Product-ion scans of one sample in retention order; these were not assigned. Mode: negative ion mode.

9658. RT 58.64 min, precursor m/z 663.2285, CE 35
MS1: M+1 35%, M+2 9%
(314.0111,3.8), (356.1487,5.5),
(451.3633,3.7), (470.4280,4.3),
(476.0870,5.1), (487.4363,3.0),
(501.4299,3.3), (520.1326,37.7),
(547.4047,3.7), (548.3142,6.5),
(562.9161,9.8), (589.6036,2.9),
(602.6047,4.1), (612.4419,4.4),
(613.4210,3.8), (616.5915,2.9),
(620.2652,100.0), (621.1218,2.8),
(631.3842,7.4), (632.3224,19.5),
(633.8083,3.3), (646.3963,10.1)

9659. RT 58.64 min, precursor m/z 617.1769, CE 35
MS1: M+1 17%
(307.1076,8.5), (308.1385,6.1),
(325.2051,2.7), (326.2873,2.3),
(349.2989,2.2), (350.2357,2.9),
(427.4088,3.7), (428.2731,12.7),
(429.3680,2.6), (451.2712,2.1),
(452.1486,5.1), (469.2962,6.7),
(470.3116,19.4), (471.3151,38.1),
(472.2139,100.0), (473.3019,15.5),
(510.3105,3.6), (513.2411,4.2),
(514.2167,17.9), (515.1805,2.9),
(554.3025,6.3), (555.2933,2.6)

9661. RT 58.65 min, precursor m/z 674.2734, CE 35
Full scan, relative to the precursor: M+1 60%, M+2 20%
(210.2298,2.8), (254.1161,13.2),
(272.0610,100.0), (306.2921,5.7),
(401.2397,46.4), (545.0379,3.6),
(573.4403,32.8), (574.5024,14.9),
(598.0476,2.3), (630.1573,2.6),
(641.4376,3.2), (642.3309,14.1),
(656.2955,8.1)

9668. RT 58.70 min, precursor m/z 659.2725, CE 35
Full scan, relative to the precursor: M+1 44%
(583.3386,38.7), (627.3071,100.0),
(639.2718,3.3)

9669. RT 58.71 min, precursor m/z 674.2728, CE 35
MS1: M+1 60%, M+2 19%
(210.0723,3.8), (254.0123,17.0),
(259.1300,3.3), (272.1803,100.0),
(306.1370,19.3), (401.2655,51.3),
(545.2694,2.9), (573.4073,22.9),
(574.4272,7.6), (597.6899,4.1),
(598.4057,3.9), (641.2631,14.1),
(642.3942,15.4), (655.7098,7.0),
(656.4060,5.2)

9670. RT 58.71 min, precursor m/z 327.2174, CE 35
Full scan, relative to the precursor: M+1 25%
(137.0357,2.3), (165.1625,2.9),
(171.1284,100.0), (185.1563,2.4),
(201.1730,15.2), (203.2188,2.8),
(209.1629,2.8), (211.1297,12.6),
(221.1485,9.0), (229.1537,29.4),
(239.0949,13.1), (273.3287,4.1),
(283.1997,2.7), (291.3370,44.3),
(307.3040,4.5), (309.3340,26.3)

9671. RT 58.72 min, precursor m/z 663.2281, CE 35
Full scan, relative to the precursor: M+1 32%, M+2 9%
(302.3665,6.4), (303.2673,3.1),
(307.3021,3.6), (439.1144,2.8),
(480.9609,4.2), (517.2270,5.5),
(520.2654,24.2), (529.6320,7.0),
(532.8315,3.7), (534.2313,3.9),
(541.4744,3.8), (548.1525,3.9),
(573.3228,5.3), (577.6121,9.0),
(588.6670,4.6), (618.3806,7.7),
(619.6845,22.5), (620.4274,100.0),
(631.2101,11.1), (632.4634,19.4),
(643.9113,2.9), (646.1755,10.2)

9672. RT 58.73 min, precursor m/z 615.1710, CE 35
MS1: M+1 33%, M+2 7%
(307.1744,6.0), (308.1972,3.2),
(325.2162,3.8), (326.3082,2.6),
(427.3390,3.8), (428.3464,12.1),
(429.2712,3.1), (451.3350,3.1),
(452.2746,4.0), (469.1387,7.8),
(470.2469,17.2), (471.1986,31.8),
(472.2399,100.0), (473.3089,20.6),
(510.2757,2.4), (513.4851,3.6),
(514.2073,14.8), (515.2468,2.6),
(553.7574,2.5), (554.3699,7.6),
(555.3817,2.6), (572.2802,3.3)

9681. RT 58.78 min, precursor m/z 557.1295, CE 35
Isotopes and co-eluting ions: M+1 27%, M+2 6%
(349.2604,2.9), (471.2657,3.1),
(513.1719,100.0), (535.2001,2.7)

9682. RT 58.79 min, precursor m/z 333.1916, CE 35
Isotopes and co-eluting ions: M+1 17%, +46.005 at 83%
(111.0069,3.3), (237.2189,7.7),
(273.2962,9.2), (275.1678,6.4),
(287.1420,16.2), (289.1735,4.7),
(296.3638,5.8), (301.3412,7.4),
(303.3694,7.9), (305.1763,9.1),
(315.3443,100.0)

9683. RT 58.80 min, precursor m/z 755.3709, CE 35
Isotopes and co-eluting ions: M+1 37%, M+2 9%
(545.3011,2.5), (711.5058,100.0),
(737.2327,3.7)

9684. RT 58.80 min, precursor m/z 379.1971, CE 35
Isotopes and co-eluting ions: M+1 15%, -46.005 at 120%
(138.9116,27.1), (152.9656,7.4),
(217.0593,14.3), (229.2059,9.8),
(230.9623,15.8), (234.9195,18.6),
(263.7637,11.2), (271.2257,12.6),
(291.1584,19.5), (295.1678,9.0),
(297.3539,9.5), (305.2117,13.8),
(307.1249,8.3), (318.8597,9.2),
(333.3714,56.4), (335.3096,36.6),
(341.2319,12.0), (343.2720,46.9),
(351.7066,10.5), (359.0664,20.5),
(360.2978,100.0), (361.1644,36.5)

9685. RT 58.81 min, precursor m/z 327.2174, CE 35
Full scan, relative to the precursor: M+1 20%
(137.0912,2.3), (171.0737,100.0),
(201.2129,16.1), (203.1059,2.7),
(209.1237,3.0), (211.1482,11.1),
(213.1108,2.6), (221.1095,7.0),
(229.1302,20.4), (239.1658,11.2),
(247.2663,4.0), (273.2669,3.4),
(283.1707,2.9), (289.2832,2.2),
(291.2944,30.0), (297.2531,2.0),
(307.2812,3.3), (309.3383,19.5)

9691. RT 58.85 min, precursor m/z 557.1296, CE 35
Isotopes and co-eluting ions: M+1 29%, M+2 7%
(471.2596,2.8), (513.1495,100.0)

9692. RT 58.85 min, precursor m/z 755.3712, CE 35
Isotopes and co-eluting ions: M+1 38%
(711.4833,100.0)

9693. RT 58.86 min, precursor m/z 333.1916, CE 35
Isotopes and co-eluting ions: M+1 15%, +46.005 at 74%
(142.8440,5.4), (163.1333,2.1),
(253.1644,2.3), (261.1994,2.0),
(268.8364,4.4), (271.1989,13.6),
(273.2310,16.7), (287.0676,2.1),
(289.0664,12.1), (297.2151,8.1),
(303.3228,3.9), (311.2944,9.3),
(315.1649,100.0), (315.8500,2.3),
(317.0519,2.2)

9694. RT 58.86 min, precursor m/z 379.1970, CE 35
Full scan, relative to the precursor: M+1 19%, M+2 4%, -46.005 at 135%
(137.0579,7.5), (235.0276,23.4),
(243.1075,8.3), (251.1064,9.1),
(255.3133,7.7), (259.1057,16.2),
(268.9839,8.9), (280.1250,9.0),
(283.0146,18.4), (285.2047,9.8),
(291.9645,13.0), (315.0531,29.5),
(317.2930,16.2), (319.8597,6.6),
(322.0911,9.8), (333.1128,100.0),
(335.2141,35.6), (349.2640,28.2),
(351.2189,6.6), (359.1339,41.8),
(361.2010,30.6), (362.4007,20.0)

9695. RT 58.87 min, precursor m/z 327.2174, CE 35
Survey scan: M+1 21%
(137.1254,2.6), (171.0439,100.0),
(200.0926,2.6), (201.1202,18.3),
(209.2279,2.9), (211.1310,9.5),
(213.1622,2.2), (221.0893,4.8),
(229.2524,15.8), (239.1466,10.0),
(247.2012,3.6), (273.2038,4.2),
(291.2320,27.0), (307.2216,2.4),
(309.2625,19.4)

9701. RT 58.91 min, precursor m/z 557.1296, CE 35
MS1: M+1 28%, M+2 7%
(349.1682,2.3), (471.2641,3.4),
(513.1606,100.0)

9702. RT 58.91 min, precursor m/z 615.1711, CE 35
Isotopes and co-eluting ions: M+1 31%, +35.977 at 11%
(307.1347,8.3), (325.2244,4.5),
(349.1687,3.7), (427.2567,20.8),
(451.2501,7.5), (469.1957,37.9),
(471.1545,100.0), (509.3630,5.9),
(513.2073,18.2), (553.1935,11.4),
(570.3798,3.2), (571.3851,5.4),
(597.2529,4.5)

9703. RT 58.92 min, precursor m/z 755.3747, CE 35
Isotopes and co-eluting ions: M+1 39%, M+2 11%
(711.4916,100.0)

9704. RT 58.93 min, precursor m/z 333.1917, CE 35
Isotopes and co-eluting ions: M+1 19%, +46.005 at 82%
(96.9134,5.4), (162.9608,16.4),
(170.1539,3.1), (215.2496,24.7),
(235.1581,21.5), (236.8465,20.2),
(248.9128,4.2), (253.2772,17.5),
(255.2252,43.0), (273.2037,71.9),
(287.1669,62.5), (289.1672,46.1),
(299.0553,4.7), (301.1910,26.7),
(305.3121,6.6), (313.3510,7.7),
(314.8013,100.0), (326.9982,11.8)

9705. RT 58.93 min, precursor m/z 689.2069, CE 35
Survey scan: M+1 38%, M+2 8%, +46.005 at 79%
(527.2806,3.3), (545.2956,12.9),
(587.2873,63.3), (629.3642,11.7),
(647.3580,100.0)

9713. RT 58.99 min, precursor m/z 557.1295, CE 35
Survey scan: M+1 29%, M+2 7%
(472.3318,2.1), (513.1528,36.4),
(514.2385,100.0), (535.5982,4.6)

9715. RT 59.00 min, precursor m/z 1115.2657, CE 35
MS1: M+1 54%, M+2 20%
(985.3706,3.3), (1027.2699,100.0),
(1050.9198,2.3), (1070.9232,26.4),
(1071.5737,7.6), (1096.4426,2.2)

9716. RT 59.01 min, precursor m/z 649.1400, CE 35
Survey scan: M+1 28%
(268.8912,4.7), (343.3590,4.7),
(445.2065,5.0), (468.2817,5.9),
(516.2849,8.7), (527.4844,7.9),
(545.3487,9.9), (546.2226,17.0),
(547.2479,7.2), (563.1713,17.6),
(572.4286,6.4), (587.6735,8.9),
(589.3416,8.9), (603.3691,5.0),
(604.6636,29.5), (605.3215,100.0),
(606.6276,4.6), (613.1160,7.0),
(617.2917,9.1), (618.5760,4.4),
(630.2977,6.8), (631.4611,19.3)

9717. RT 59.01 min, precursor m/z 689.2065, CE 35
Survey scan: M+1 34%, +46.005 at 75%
(527.2025,2.5), (545.3228,11.5),
(587.2729,73.8), (629.2522,10.8),
(647.2255,100.0)

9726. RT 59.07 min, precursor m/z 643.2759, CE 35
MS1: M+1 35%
(402.2786,10.0), (444.3323,11.7),
(448.3720,6.8), (488.2162,9.8),
(507.2542,3.2), (508.2706,3.2),
(520.2626,28.7), (523.4008,2.0),
(525.3316,13.7), (566.8987,10.5),
(567.5240,27.8), (570.4435,5.1),
(599.5113,2.5), (610.4471,16.0),
(611.3531,100.0)

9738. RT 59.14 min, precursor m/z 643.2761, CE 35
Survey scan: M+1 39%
(402.3770,11.1), (444.3684,12.5),
(448.3156,5.4), (488.2285,11.2),
(489.1796,2.1), (507.2462,3.2),
(508.2365,3.6), (520.2582,26.3),
(523.4124,2.1), (525.2914,14.7),
(566.7281,3.8), (567.4578,30.2),
(569.3226,2.3), (570.3709,5.4),
(599.3303,3.9), (610.2685,5.5),
(611.3061,100.0)

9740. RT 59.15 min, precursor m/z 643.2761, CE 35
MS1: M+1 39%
(402.3143,11.7), (403.3697,3.8),
(444.2927,9.5), (445.3251,5.7),
(448.3257,5.4), (449.3823,2.5),
(488.2114,9.7), (489.2986,6.7),
(507.2733,3.6), (508.3713,5.1),
(520.2621,26.5), (521.2923,14.3),
(524.7712,2.8), (525.4288,12.2),
(526.3641,7.5), (567.3549,31.2),
(568.3588,17.4), (570.3746,6.0),
(571.3240,2.7), (599.3256,2.5),
(611.3034,100.0), (612.3374,54.1)

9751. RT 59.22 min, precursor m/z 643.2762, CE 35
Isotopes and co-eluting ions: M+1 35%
(402.3254,9.2), (444.2865,10.3),
(448.3731,4.6), (488.2868,9.2),
(507.3444,4.5), (508.3332,2.0),
(520.2739,23.6), (525.4274,12.9),
(567.3454,35.9), (569.5751,2.1),
(570.3940,5.0), (599.3804,2.5),
(611.3412,100.0)

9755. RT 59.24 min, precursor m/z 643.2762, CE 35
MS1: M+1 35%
(402.2973,10.9), (403.3733,7.2),
(444.2487,10.0), (445.3585,8.1),
(448.3053,6.2), (449.3605,3.7),
(475.9813,4.4), (488.2989,9.8),
(489.3241,7.1), (507.2115,3.1),
(508.2426,6.7), (520.2936,21.6),
(521.2798,15.7), (525.3909,11.4),
(526.3269,11.2), (567.3568,31.8),
(568.3849,27.8), (570.3159,4.7),
(571.2739,3.8), (599.1495,2.2),
(611.3091,100.0), (612.3986,89.3)

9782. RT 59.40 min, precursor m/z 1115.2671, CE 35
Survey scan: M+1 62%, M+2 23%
(1027.1636,41.4), (1028.2921,100.0),
(1030.1119,12.9), (1054.2906,2.5),
(1071.1362,5.3), (1072.1368,26.6)

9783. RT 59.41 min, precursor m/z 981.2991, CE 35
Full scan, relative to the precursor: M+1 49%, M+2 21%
(305.9081,10.0), (345.2815,15.1),
(445.2868,10.7), (470.1661,20.1),
(493.9911,17.9), (545.3609,18.3),
(564.2805,62.5), (579.3635,19.1),
(670.4073,31.8), (757.0511,8.9),
(779.4479,14.7), (816.5437,20.5),
(848.2704,18.8), (861.3401,41.6),
(877.6069,12.6), (900.7366,9.1),
(918.5527,20.2), (936.4639,100.0),
(937.4242,37.9), (959.2075,23.8),
(962.7616,57.9), (964.1499,16.1)

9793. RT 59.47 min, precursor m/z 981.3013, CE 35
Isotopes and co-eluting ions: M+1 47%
(295.2073,16.3), (355.2367,11.5),
(374.6608,42.6), (479.4984,11.9),
(605.2337,26.0), (631.2957,41.4),
(649.0101,13.4), (672.5701,28.9),
(673.1820,54.1), (675.0034,13.6),
(681.7723,19.4), (767.5615,14.5),
(769.2100,12.0), (789.4844,37.2),
(803.6144,30.2), (835.1665,11.7),
(894.2462,14.2), (895.1233,21.7),
(936.5149,100.0), (937.3966,71.7),
(962.4629,21.9), (963.6027,18.8)

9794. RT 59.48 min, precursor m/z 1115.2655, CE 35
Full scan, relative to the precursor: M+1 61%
(1027.2681,89.9), (1028.2201,100.0),
(1029.1550,2.5), (1029.9640,3.4),
(1071.3250,36.5), (1072.0894,25.6),
(1097.4812,2.7)

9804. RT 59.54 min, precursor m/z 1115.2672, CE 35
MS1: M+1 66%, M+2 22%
(863.2491,2.7), (1027.1949,100.0),
(1029.1436,7.2), (1070.4818,4.3),
(1071.1930,29.3)

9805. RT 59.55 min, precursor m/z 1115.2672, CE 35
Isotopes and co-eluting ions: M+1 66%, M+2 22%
(985.8813,4.1), (1027.2231,100.0),
(1028.2405,73.7), (1029.1127,5.4),
(1030.1937,2.2), (1070.5066,5.1),
(1071.1138,18.9), (1072.1572,12.0)

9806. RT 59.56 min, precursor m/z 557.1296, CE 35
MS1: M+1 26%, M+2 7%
(471.2028,3.9), (472.4274,2.3),
(513.5972,55.4), (514.3677,100.0),
(535.7020,5.7)

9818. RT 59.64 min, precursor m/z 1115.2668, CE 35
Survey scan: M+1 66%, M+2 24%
(863.1338,2.7), (985.2927,3.0),
(1027.3007,100.0), (1029.1246,9.1),
(1071.0497,24.5)

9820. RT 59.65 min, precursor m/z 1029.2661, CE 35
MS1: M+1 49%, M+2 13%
(849.9451,2.5), (983.5253,2.4),
(985.1885,100.0)

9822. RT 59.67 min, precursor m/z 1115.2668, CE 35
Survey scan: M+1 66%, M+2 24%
(646.5519,2.1), (1028.0894,64.6),
(1029.2686,100.0), (1030.0646,3.4),
(1031.3464,5.1), (1072.1384,10.6),
(1073.0996,27.7)

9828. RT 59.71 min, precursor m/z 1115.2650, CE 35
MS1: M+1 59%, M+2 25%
(985.2799,2.9), (1027.3202,100.0),
(1029.1589,5.4), (1070.9758,21.9)

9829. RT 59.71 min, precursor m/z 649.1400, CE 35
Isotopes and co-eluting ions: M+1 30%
(273.9592,2.2), (481.0357,2.3),
(516.3646,2.4), (555.5284,2.6),
(603.8468,2.7), (605.2691,100.0),
(630.3956,15.0), (631.4261,9.2)

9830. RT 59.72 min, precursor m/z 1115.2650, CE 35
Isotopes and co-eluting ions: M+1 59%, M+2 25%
(545.9814,2.7), (839.2432,2.8),
(846.4889,2.1), (863.7113,2.3),
(986.9551,3.7), (1027.6765,25.0),
(1028.4542,26.1), (1029.2531,100.0),
(1030.0984,3.3), (1031.4287,2.5),
(1072.9661,40.7), (1099.5134,2.5)

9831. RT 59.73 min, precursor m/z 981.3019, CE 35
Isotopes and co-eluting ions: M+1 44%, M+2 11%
(393.2798,5.9), (434.2464,8.9),
(544.4625,9.4), (563.1589,4.3),
(565.0096,4.8), (601.4025,4.4),
(655.0117,6.9), (697.3275,3.3),
(842.8865,2.4), (845.5165,6.1),
(851.5656,2.3), (877.9191,5.6),
(901.6603,4.2), (919.3583,4.9),
(935.1503,4.0), (936.5062,11.1),
(937.3903,100.0), (940.9309,4.0),
(945.0605,2.9), (962.6832,18.2)

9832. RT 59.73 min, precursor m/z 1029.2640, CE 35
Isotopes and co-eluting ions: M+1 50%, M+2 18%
(665.3855,2.3), (985.2800,100.0)

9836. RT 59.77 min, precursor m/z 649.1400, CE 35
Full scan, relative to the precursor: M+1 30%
(315.2137,4.2), (556.3936,2.0),
(563.3456,3.8), (575.0404,2.2),
(581.3749,2.1), (584.9669,2.7),
(604.2256,3.5), (605.3334,100.0),
(613.1960,2.9), (626.9775,4.9),
(630.4017,12.1), (631.3658,9.6)

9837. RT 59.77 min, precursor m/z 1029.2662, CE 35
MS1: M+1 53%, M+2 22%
(306.2661,2.7), (657.1171,2.3),
(659.2629,2.2), (943.3248,3.4),
(983.9725,2.0), (985.2759,100.0)

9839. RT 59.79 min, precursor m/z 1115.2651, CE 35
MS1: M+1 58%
(864.7124,2.0), (941.8832,3.1),
(977.6268,4.2), (987.3518,2.2),
(1028.0881,63.6), (1029.2727,100.0),
(1031.2186,6.9), (1071.4163,2.9),
(1072.2631,22.6), (1073.2057,19.8)

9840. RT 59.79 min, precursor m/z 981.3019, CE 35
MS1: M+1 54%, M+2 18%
(401.1327,3.4), (415.3382,5.1),
(478.5805,6.5), (551.8831,9.4),
(622.4907,3.5), (624.6592,14.7),
(653.2437,8.6), (783.3805,4.5),
(787.5482,8.1), (806.6194,15.0),
(810.1918,4.3), (848.2863,14.2),
(850.3011,10.1), (894.8049,24.1),
(911.5608,12.1), (936.9977,15.5),
(937.7684,100.0), (938.6373,84.0),
(939.3346,8.6), (946.5671,7.3),
(964.5745,6.3), (965.9403,35.1)

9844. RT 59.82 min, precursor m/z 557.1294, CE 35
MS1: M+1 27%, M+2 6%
(349.1323,2.6), (471.2261,3.6),
(513.2202,100.0)

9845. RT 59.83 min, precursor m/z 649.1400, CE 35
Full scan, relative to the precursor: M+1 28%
(420.1481,2.1), (516.3434,2.5),
(585.5347,3.5), (589.3163,3.7),
(605.2001,100.0), (606.3325,2.8),
(611.0838,2.1), (630.3371,13.1),
(631.3823,8.1)

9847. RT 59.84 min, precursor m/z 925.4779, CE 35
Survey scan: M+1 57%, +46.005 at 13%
(455.4913,3.0), (483.3842,6.0),
(549.5703,2.9), (551.5388,4.9),
(569.5481,7.3), (571.4608,2.0),
(595.4997,3.2), (613.5538,2.6),
(701.6899,5.5), (763.4852,100.0),
(805.3682,2.5)

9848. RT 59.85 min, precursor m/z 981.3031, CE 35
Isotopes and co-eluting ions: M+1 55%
(432.1162,6.4), (560.3250,9.5),
(563.9564,3.1), (575.3154,2.9),
(587.5565,3.4), (588.5723,8.6),
(609.1656,4.1), (674.0704,7.4),
(842.7296,13.7), (895.7272,2.1),
(901.2388,12.0), (909.8248,11.0),
(937.2755,65.0), (938.2344,100.0),
(938.8522,8.0), (944.9733,7.1),
(949.5115,10.3), (964.5513,3.5)

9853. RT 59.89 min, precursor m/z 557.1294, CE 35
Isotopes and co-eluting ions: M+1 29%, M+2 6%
(349.1538,2.1), (471.1448,2.6),
(513.1816,100.0), (535.3513,2.4)

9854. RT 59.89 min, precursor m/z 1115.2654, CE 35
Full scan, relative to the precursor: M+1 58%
(703.3548,2.3), (863.4535,2.6),
(985.6771,3.1), (1007.0608,2.2),
(1027.3137,72.1), (1028.2705,100.0),
(1029.2820,7.4), (1030.0132,3.9),
(1071.1896,19.8), (1072.1444,28.3)

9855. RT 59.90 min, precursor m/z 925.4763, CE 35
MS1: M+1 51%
(455.5195,4.1), (483.4356,10.0),
(537.5929,2.7), (549.5276,3.4),
(551.5521,4.2), (569.5833,9.9),
(571.5920,2.4), (595.5557,3.7),
(613.5724,4.0), (701.5906,7.9),
(763.5418,100.0), (805.5023,5.2),
(881.3303,2.3)

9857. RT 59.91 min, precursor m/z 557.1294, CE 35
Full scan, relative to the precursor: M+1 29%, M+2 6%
(472.3058,2.7), (513.5768,29.6),
(514.2422,100.0), (535.6879,7.1),
(539.4826,3.4)

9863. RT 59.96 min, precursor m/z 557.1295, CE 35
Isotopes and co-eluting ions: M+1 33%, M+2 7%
(471.2638,3.0), (513.2452,100.0)

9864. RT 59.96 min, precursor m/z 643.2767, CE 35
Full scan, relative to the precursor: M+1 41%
(520.2358,6.4), (567.3785,14.3),
(611.3174,100.0)

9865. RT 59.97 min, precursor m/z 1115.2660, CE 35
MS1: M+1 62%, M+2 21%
(863.6473,5.7), (985.3494,2.8),
(1027.2795,100.0), (1028.2363,67.8),
(1029.1906,5.3), (1030.2131,8.3),
(1071.0739,41.7), (1072.2300,23.1)

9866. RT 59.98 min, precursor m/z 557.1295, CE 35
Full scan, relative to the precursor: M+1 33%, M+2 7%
(472.3104,2.0), (513.5413,28.7),
(514.3405,100.0), (535.6917,3.6)

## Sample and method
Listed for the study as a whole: Petroselinum crispum, blank sample
Instrument: LTQ-FT (Thermo Fisher Scientific)
This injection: cultivar: Paramount; treatment: cultivation shelf grown; tissue: shoot; organism: Petroselinum crispum
Data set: LC-MS analysis of parsley
